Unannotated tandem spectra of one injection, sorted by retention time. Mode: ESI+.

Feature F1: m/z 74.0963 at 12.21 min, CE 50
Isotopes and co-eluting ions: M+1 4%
74.0964;100%  46.0651;11%

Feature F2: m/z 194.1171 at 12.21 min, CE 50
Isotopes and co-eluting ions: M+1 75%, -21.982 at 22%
194.1171;70%  135.0441;100%  107.0492;27%  58.0651;36%

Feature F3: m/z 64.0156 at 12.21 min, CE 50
56.6510;87%  53.7211;90%  47.1894;88%  45.5421;100%  45.1008;82%

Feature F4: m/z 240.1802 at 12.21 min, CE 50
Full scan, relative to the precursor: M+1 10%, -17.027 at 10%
167.0178;60%  166.0278;100%  157.3392;61%  105.7293;69%  74.4093;63%  64.7711;62%

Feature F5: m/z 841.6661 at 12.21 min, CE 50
4700.4028;100%  3162.3586;71%

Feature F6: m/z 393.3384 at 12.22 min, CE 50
209.3058;83%  186.5130;82%  181.7759;82%  181.7381;80%  169.9698;83%  129.7139;90%  95.2455;93%  69.2301;100%

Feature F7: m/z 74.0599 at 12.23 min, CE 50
74.0603;7%  46.0651;100%

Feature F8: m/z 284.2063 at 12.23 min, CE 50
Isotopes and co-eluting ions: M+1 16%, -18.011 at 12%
165.0804;85%  135.9320;89%  73.9101;98%  72.9004;100%

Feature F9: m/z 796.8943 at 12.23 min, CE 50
482.4068;100%

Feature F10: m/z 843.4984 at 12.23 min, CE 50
790.0519;35%  110.0714;100%  108.8796;29%  103.9967;31%

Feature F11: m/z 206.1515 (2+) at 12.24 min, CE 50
241.1558;15%  206.1517;100%  184.1576;8%  183.1501;8%  128.7915;4%  113.1209;5%  84.0808;36%  71.0010;4%  70.0652;19%  60.0807;9%  58.0651;32%

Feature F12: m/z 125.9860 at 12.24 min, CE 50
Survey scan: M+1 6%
108.0446;100%  84.9599;55%  81.0338;37%  47.9277;32%

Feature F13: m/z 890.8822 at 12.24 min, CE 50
497.2104;100%  451.0796;88%

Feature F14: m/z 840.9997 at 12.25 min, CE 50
1511.9425;83%  1306.6777;83%  841.2925;100%

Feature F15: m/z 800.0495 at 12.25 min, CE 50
726.4915;53%  202.2210;56%  120.9144;50%  110.0715;100%  84.0807;73%

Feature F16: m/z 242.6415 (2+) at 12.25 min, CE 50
369.2515;19%  351.2396;22%  334.2121;13%  306.2181;34%  242.6423;35%  240.1715;56%  185.1277;29%  153.6127;25%  134.0452;19%  88.0391;76%  84.0806;100%  74.0237;17%  67.0544;20%  58.0651;61%

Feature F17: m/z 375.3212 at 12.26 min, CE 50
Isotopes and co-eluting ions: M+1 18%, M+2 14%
244.7531;98%  84.7565;100%  83.9932;100%  79.3885;92%  73.8764;99%  66.2266;91%  62.8549;93%  59.7859;91%  52.2450;90%

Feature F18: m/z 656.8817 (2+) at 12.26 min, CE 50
1313.9500;87%  1147.6245;96%  1097.3438;94%  803.7539;88%  801.5770;100%  667.4202;85%  551.4184;84%  530.4641;82%  478.8904;85%  431.4107;84%  278.2954;99%  263.2830;82%  214.0498;83%  149.2737;88%

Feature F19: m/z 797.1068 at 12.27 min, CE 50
675.3671;100%

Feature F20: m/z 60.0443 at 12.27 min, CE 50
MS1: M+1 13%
60.0443;100%  43.0178;36%  42.0339;2%

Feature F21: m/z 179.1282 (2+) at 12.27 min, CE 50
328.6534;85%  226.8125;81%  151.2899;85%  127.7992;90%  97.4464;89%  96.7580;85%  84.0804;100%  57.6679;92%  56.3671;82%  55.0417;86%  51.5340;89%

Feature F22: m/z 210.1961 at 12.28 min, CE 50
192.1015;69%  178.7393;68%  139.1230;100%  117.2726;60%  113.9265;67%  109.7704;72%  97.2648;64%

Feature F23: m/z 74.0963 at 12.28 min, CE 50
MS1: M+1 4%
74.0964;100%  46.0651;11%

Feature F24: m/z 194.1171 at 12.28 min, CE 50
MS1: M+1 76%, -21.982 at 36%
194.1173;81%  135.0439;100%  107.0490;26%  58.0652;31%

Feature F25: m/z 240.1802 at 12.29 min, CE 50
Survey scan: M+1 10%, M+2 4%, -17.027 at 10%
114.2424;100%  96.3637;88%  72.6723;94%  58.6245;84%  56.2793;82%

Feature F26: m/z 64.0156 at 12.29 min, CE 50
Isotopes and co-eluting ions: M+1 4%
61.9746;86%  61.5039;81%  61.3936;96%  58.5705;82%  57.8145;100%  55.2590;83%  55.0408;84%  47.7088;82%  44.6755;85%  42.9484;92%  42.3067;86%  42.1223;83%  41.6367;80%  41.1910;81%

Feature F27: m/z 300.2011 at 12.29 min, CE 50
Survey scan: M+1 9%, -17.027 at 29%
256.1037;75%  212.6862;79%  134.1311;79%  125.5303;75%  118.6801;72%  89.0598;100%  66.8615;79%  63.1259;84%  53.6435;72%

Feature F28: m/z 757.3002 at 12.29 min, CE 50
110.0719;100%  86.0966;58%

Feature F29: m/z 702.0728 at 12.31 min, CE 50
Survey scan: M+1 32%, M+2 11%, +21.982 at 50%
683.3856;47%  637.4820;42%  465.9900;60%  409.0636;43%  337.8552;40%  136.0613;100%  119.9443;48%  97.0280;46%

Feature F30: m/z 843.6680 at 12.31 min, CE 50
503.7451;16%  129.1026;33%  118.1708;16%  115.3973;18%  110.0710;100%

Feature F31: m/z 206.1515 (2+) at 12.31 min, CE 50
241.1529;10%  206.1521;100%  183.1491;13%  128.7899;7%  118.4460;7%  116.7550;7%  84.0806;35%  70.0651;21%  68.0126;7%  60.0810;13%  58.0652;29%  52.4039;7%

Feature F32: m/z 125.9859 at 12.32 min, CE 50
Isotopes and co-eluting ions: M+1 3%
108.0444;100%  84.9596;49%

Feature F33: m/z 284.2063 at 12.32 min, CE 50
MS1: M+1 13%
214.3410;95%  94.7447;96%  73.9334;81%  64.5423;100%  59.9266;88%

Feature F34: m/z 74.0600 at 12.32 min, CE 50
74.0600;6%  46.0651;100%

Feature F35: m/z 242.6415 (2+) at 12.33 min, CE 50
369.2486;16%  351.2387;20%  306.2178;34%  242.6414;23%  240.1709;57%  185.1282;24%  153.6125;26%  134.0444;24%  98.0782;18%  88.0392;55%  84.0807;100%  74.0234;19%  67.0542;19%  58.0650;65%

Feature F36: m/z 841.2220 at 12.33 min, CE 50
718.3760;100%  488.6896;92%

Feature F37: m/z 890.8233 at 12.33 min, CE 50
444.7685;100%

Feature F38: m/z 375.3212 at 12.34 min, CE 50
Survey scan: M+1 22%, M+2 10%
332.3911;98%  314.0485;100%  138.8775;86%  129.0628;100%

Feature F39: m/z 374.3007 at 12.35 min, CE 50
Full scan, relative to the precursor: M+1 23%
249.5470;100%  202.6398;89%  182.6708;85%  177.3920;90%  66.3810;88%

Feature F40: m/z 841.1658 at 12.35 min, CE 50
810.5895;100%  749.4594;94%  743.2413;92%  628.1979;90%  555.7335;84%  551.7168;75%  462.0154;89%  417.5232;76%  407.9114;65%

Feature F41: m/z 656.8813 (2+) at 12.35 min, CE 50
811.9030;88%  317.3556;100%  243.4441;85%  183.4504;90%  162.7208;81%

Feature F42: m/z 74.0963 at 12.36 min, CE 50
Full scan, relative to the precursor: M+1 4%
74.0963;100%  46.0650;11%

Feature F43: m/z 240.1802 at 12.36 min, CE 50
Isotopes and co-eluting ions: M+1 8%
182.9847;78%  161.7117;100%  142.3695;88%  108.3523;84%  72.5693;80%  67.4340;82%  65.9820;98%

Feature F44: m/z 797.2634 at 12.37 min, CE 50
759.5681;92%  507.7727;100%

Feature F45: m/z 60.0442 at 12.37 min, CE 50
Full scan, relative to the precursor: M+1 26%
60.0443;100%  43.0178;39%  42.0338;2%

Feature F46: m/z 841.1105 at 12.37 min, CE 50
805.2483;76%  799.4467;86%  780.4757;81%  678.7680;87%  678.6142;89%  674.2114;80%  662.3685;90%  648.5955;85%  629.7646;83%  600.3328;86%  488.6973;86%  466.9385;100%  437.0343;83%  432.7462;83%

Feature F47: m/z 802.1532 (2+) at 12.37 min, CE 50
886.8292;85%  498.9577;97%  480.4677;100%

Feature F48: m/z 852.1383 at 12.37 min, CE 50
166.2453;44%  110.0713;100%  96.1326;46%

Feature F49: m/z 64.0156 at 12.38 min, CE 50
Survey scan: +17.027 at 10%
50.5866;93%  44.3856;100%

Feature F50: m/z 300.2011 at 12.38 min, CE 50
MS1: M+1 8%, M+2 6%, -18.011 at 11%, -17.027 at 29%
193.3690;94%  97.8570;95%  80.8227;81%  61.7168;90%  59.9441;86%  51.8126;100%

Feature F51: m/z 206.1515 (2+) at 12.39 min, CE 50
241.1549;16%  206.1519;100%  194.0651;7%  183.5370;7%  183.1488;9%  91.4942;7%  84.0809;27%  70.0651;13%  67.4652;7%  60.0806;10%  58.0652;27%

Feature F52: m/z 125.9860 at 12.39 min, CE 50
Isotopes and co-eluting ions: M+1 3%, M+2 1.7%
108.0447;100%  84.9591;39%  67.0290;27%  49.0333;27%

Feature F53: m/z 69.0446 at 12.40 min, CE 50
69.0447;100%  65.2846;10%

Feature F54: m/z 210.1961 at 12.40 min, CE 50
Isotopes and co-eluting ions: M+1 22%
178.2778;79%  152.5739;76%  151.0394;100%  110.4147;65%  95.0492;82%  58.8239;77%  50.0104;65%

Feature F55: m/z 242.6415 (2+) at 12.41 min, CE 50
369.2492;21%  351.2383;19%  306.2176;35%  242.6418;40%  240.1705;61%  195.1487;15%  185.1283;26%  153.6124;28%  134.0447;23%  88.0392;68%  84.0806;100%  74.0235;19%  67.0541;22%  58.0650;64%

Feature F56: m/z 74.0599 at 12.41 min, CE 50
74.0602;7%  46.0650;100%

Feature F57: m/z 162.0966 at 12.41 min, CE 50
144.7405;20%  115.0881;100%  101.3900;18%  75.2643;16%  48.8205;18%  47.6500;16%

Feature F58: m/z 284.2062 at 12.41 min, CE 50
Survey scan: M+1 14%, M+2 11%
229.7305;92%  142.9038;85%  123.1923;93%  95.0777;78%  67.1523;83%  60.6783;100%

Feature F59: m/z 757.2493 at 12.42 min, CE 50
110.0710;100%  86.0966;87%  84.0808;79%

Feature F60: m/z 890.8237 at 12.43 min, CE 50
451.8441;100%

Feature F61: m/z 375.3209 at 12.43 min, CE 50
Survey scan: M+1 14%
311.3103;85%  241.3097;86%  232.1090;88%  228.4278;100%  148.5352;81%  57.5012;93%  50.7396;91%

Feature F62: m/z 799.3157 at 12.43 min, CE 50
470.1214;51%  120.0808;74%  110.0711;100%  84.0806;94%

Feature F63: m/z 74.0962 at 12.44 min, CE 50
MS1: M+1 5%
74.0963;100%  46.0650;11%

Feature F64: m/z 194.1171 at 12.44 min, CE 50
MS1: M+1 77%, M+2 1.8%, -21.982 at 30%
194.1174;55%  135.0439;100%  107.0494;27%  58.0652;27%

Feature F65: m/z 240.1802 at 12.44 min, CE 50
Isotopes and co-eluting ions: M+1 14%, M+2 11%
200.2639;100%  199.6782;92%  113.5659;84%  72.6026;86%

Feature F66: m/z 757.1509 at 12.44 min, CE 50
701.9791;85%  322.0551;78%  277.0002;92%  110.0716;100%  104.1232;80%  86.0963;93%

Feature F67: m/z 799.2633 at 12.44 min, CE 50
722.1737;37%  313.8506;42%  137.0717;40%  110.0717;100%  86.0963;41%  84.0807;55%

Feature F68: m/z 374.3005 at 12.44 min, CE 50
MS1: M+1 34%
104.9038;94%  54.4554;100%  50.4208;92%

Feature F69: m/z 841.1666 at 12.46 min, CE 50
771.9069;90%  767.4442;87%  751.3353;98%  746.3341;92%  741.0879;100%  725.1221;94%  661.4462;85%  659.2740;91%  542.0211;94%  523.4998;82%  433.6585;82%  427.9041;80%  405.6726;83%  404.9067;95%

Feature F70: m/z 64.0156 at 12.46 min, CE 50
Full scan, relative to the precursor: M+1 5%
54.2552;100%

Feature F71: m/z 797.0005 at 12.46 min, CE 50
745.1996;87%  699.6800;98%  692.9609;87%  654.3420;88%  609.4197;87%  508.4834;90%  495.1479;100%  444.0719;95%  441.7556;92%  430.9875;92%  410.7010;91%

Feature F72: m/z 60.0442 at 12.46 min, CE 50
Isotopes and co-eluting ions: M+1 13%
60.0443;100%  49.0002;1%  43.0178;39%  42.0338;3%

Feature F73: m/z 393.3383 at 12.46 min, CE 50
386.1960;100%  338.7504;81%  195.1055;82%  166.7769;83%  92.4096;86%

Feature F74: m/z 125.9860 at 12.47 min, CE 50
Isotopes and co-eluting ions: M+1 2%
114.1713;31%  108.0444;100%  84.9598;35%  79.3922;35%  44.6978;29%

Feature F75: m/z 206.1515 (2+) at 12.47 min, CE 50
379.3564;9%  241.1533;9%  206.1517;100%  179.3479;9%  178.6055;9%  129.3331;10%  84.0808;31%  78.2226;10%  70.0652;18%  60.9277;8%  58.0651;32%  57.0026;8%  53.3941;8%

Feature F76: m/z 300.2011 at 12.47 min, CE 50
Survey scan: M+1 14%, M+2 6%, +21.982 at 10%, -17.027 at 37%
148.2086;97%  127.7920;90%  95.1280;100%  94.1507;94%

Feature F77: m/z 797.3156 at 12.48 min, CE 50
575.6123;92%  507.2493;100%

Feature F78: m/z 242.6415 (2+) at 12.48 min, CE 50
369.2494;19%  351.2385;18%  334.2111;14%  306.2173;40%  242.6418;36%  240.1705;53%  185.1285;26%  153.6124;24%  134.0446;25%  88.0391;70%  84.0807;100%  74.0235;17%  67.0541;19%  58.0650;61%

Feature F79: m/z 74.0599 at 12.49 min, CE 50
74.0601;6%  46.0650;100%

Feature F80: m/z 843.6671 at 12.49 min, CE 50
129.1027;20%  120.0808;20%  116.8962;17%  110.0712;100%

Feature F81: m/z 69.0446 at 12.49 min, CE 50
69.0447;100%  63.5081;13%  44.9748;11%

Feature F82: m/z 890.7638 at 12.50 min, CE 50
888.1174;99%  841.2022;94%  838.2458;85%  767.4490;100%

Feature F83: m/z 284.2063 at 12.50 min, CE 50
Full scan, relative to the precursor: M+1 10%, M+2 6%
211.9282;91%  103.5273;86%  95.2346;92%  85.6272;100%  61.3034;92%

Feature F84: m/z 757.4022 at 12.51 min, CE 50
370.3946;31%  261.9612;30%  218.1011;27%  110.0712;100%  84.0809;58%

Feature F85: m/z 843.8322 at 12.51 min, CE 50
140.9231;17%  129.1022;29%  120.0808;34%  110.0710;100%

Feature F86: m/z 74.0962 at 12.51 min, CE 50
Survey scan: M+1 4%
74.0964;100%  46.0650;11%

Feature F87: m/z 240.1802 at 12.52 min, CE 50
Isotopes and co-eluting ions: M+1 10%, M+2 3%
146.7163;92%  94.9642;94%  79.5165;87%  69.5324;95%  61.5260;100%  52.0172;97%

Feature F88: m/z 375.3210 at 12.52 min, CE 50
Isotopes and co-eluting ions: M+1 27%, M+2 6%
146.7575;84%  142.9439;100%  113.5395;90%  62.4832;77%

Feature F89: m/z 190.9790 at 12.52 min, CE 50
105.9625;98%  101.2706;93%  97.8257;89%  94.9722;83%  76.5068;100%  62.2391;86%  56.7705;81%  49.0155;86%

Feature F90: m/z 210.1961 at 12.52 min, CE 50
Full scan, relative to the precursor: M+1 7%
187.5909;49%  139.1233;100%  121.4973;53%  56.1735;42%

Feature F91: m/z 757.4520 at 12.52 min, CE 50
110.0711;100%  93.0452;33%  86.0965;62%  84.0806;73%  83.0600;33%

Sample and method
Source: Homo sapiens (uninfected)
Instrument: Thermo Orbitrap Exploris 240
Treatment: vehicle (DMSO)
Material: red blood cells
Health: uninfected
Time: 12 h
Run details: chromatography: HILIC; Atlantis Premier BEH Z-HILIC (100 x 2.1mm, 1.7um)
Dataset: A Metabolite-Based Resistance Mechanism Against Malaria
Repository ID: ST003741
